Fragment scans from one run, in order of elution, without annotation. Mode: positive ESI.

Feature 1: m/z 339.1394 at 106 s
339.1410 100
84.0808 11
81.0336 10
154.0863 9
83.0493 9
96.0443 9
72.0811 9
70.0655 8
86.0964 8
322.1288 8

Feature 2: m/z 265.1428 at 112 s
159.0804 100
175.0758 99
175.1122 92
135.0805 91
99.0441 86
86.0964 84
221.1279 80
177.0549 70
119.0858 69
265.1424 69

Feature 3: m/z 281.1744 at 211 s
127.1120 100
95.0855 66
107.0856 64
81.0700 64
281.1728 63
71.0494 58
93.0699 57
135.0808 57
99.0441 54
125.0964 51

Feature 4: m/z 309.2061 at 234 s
309.2039 100
273.1848 71
291.1951 64
99.0441 61
107.0856 58
109.1013 58
123.0807 54
125.0963 46
119.0858 46
95.0855 44

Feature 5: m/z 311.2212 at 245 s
311.2194 100
293.2110 90
81.0700 49
125.0964 45
109.1013 44
83.0856 37
275.2003 37
107.0856 36
95.0855 35
67.0546 35

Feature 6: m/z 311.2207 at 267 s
137.0601 100
311.2195 72
177.0912 62
81.0700 48
95.0855 44
277.2162 44
125.0964 39
293.2114 39
93.0699 34
275.2005 34

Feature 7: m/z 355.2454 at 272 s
355.2453 100
137.0603 13
109.1011 12
95.0854 10
81.0700 10
93.0698 9
135.1170 8
309.2573 8
107.0855 8
137.0964 7

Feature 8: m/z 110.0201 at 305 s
87.0041 100
77.9990 28
88.0043 13
96.0093 6
97.0096 5
86.0065 3
90.9477 3
72.9374 3
74.9979 2
77.0013 1

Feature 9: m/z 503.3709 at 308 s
503.3712 100
95.0857 16
485.3602 13
104.1070 9
125.0962 7
89.0598 7
121.1013 7
400.2542 6
195.0611 6
313.7092 6

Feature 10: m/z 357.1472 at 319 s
357.1474 100
90.9768 13
95.0856 11
135.1171 10
109.1015 8
81.0701 8
293.2110 7
107.0856 7
83.0858 6
123.1171 6

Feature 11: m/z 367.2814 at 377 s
367.2818 100
57.0703 16
85.1013 13
164.9212 11
89.0597 10
71.0859 10
186.9123 10
180.9904 8
109.1013 8
147.1171 8

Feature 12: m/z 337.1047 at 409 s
337.1047 100
64.9779 10
184.8895 8
90.9768 8
180.9986 7
137.0966 7
250.1100 7
313.3643 6
72.0812 6
57.0704 6

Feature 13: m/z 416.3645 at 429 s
151.0755 100
416.3652 32
150.0677 23
191.1070 21
273.2212 17
255.2111 9
152.0781 7
161.1325 5
152.0844 5
69.0702 4

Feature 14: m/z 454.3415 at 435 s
149.0599 100
454.3416 28
105.0338 9
150.0635 8
387.2479 7
57.0704 5
172.0499 5
187.0374 4
105.0702 4
133.0238 3

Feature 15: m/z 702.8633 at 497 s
226.9515 100
158.9641 66
90.9766 53
362.9261 11
430.9124 3
227.9551 3
294.9383 3
89.0598 2
604.7264 1
619.3416 1

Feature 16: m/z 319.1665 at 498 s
319.1666 100
184.8891 34
90.9767 11
252.8763 7
64.9777 6
295.9590 3
248.9359 2
208.8599 2
222.9206 2
241.7851 2

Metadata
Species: Homo sapiens
MS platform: Q Exactive
Study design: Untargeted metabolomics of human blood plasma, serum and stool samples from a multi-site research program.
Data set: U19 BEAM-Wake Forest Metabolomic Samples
